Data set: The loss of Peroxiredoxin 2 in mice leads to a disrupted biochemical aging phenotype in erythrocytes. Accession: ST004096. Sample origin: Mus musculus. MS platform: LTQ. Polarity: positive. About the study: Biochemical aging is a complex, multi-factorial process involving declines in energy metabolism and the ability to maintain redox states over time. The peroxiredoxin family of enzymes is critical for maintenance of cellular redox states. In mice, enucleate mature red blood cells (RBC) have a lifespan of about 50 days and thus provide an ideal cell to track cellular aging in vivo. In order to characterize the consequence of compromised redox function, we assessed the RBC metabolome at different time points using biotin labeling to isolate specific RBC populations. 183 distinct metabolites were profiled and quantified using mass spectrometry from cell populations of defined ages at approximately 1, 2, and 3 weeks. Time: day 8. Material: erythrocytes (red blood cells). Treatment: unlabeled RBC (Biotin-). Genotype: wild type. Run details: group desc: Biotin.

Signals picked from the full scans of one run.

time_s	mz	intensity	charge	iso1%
337	571.5	1.5e4	-	-
337	656.5	1.3e4	-	-
337	884.7	4.3e4	1	44
337	614.4	3.5e4	-	-
337	306.5	3.4e4	-	-
337	722.5	3.2e4	-	-
337	658.5	3.1e4	-	-
337	714.8	2.4e4	-	-
337	615.5	2.4e4	-	-
337	879.5	2.3e4	-	-
337	123.1	2.3e4	-	-
337	519.8	2.1e4	-	-
337	683.4	2.0e4	1	46
337	310.4	1.9e4	-	-
337	262.1	1.7e4	-	-
337	927.6	1.6e4	-	-
337	248.2	1.6e4	-	-
337	905.5	1.2e4	-	-
337	509.5	9.7e3	-	-
338	877.6	3.4e4	-	-
338	708.3	3.2e4	-	-
338	888.0	3.1e4	-	-
338	913.6	2.5e4	-	-
338	910.5	2.0e4	-	-
338	497.3	7.9e4	-	-
338	724.1	7.6e4	-	-
338	894.7	7.3e4	-	-
338	878.1	4.8e4	-	-
338	901.2	3.7e4	-	-
338	726.5	3.2e4	-	-
338	791.6	1.8e4	-	-
338	982.3	1.6e4	-	-
338	870.3	1.3e4	-	-
338	453.1	5.4e4	-	-
338	854.5	4.0e4	-	-
338	570.3	3.7e4	-	-
338	610.2	2.5e4	-	-
338	617.4	1.9e4	-	-
338	486.3	1.5e4	-	-
339	438.4	6.5e4	-	-
339	532.2	6.4e4	-	-
339	568.1	3.8e4	1	51
339	468.2	3.8e4	-	-
339	256.3	4.6e4	-	-
339	443.5	4.6e4	-	-
339	502.1	3.5e4	-	-
339	408.6	3.2e4	-	-
339	740.9	3.0e4	-	-
339	527.4	2.4e4	-	-
339	274.2	2.1e4	-	-
339	487.3	2.1e4	-	-
339	163.2	2.0e4	-	-
339	693.3	2.0e4	-	-
339	711.4	1.5e4	-	-
340	394.2	5.9e4	-	-
340	653.1	5.7e4	1	24
340	755.1	5.5e4	1	51
340	350.2	5.2e4	-	-
340	306.1	5.1e4	-	-
340	327.3	3.7e4	-	-
340	665.8	3.3e4	-	-
340	738.0	3.3e4	-	-
340	657.5	3.2e4	-	-
340	328.2	3.0e4	-	-
340	363.3	2.8e4	-	-
340	751.6	2.8e4	-	-
340	758.3	2.7e4	-	-
340	700.4	2.3e4	-	-
340	762.5	2.3e4	-	-
340	483.4	2.3e4	-	-
340	554.3	2.2e4	-	-
340	743.7	2.0e4	-	-
340	243.3	1.9e4	-	-
340	352.4	1.8e4	-	-
340	131.2	1.8e4	-	-
340	537.9	1.7e4	-	-
340	555.6	1.3e4	-	-
340	705.4	1.2e4	-	-
340	777.4	1.1e4	-	-
340	678.4	6.2e4	1	60
340	737.4	5.8e4	1	39
340	335.3	4.0e4	-	-
340	436.0	4.0e4	-	-
340	212.2	3.1e4	-	-
340	600.4	2.9e4	-	-
340	790.5	2.8e4	-	-
340	287.2	2.2e4	-	-
340	713.4	2.2e4	-	-
340	856.4	2.1e4	-	-
340	561.4	1.7e4	-	-
340	577.3	1.6e4	-	-
340	276.1	1.2e4	-	-
340	221.1	1.2e4	-	-
340	263.1	9.7e3	-	-
341	152.1	6.3e4	-	-
341	418.4	5.4e4	-	-
341	732.4	3.4e4	1	52
341	466.1	3.1e4	-	-
341	206.1	2.9e4	-	-
341	158.3	2.5e4	-	-
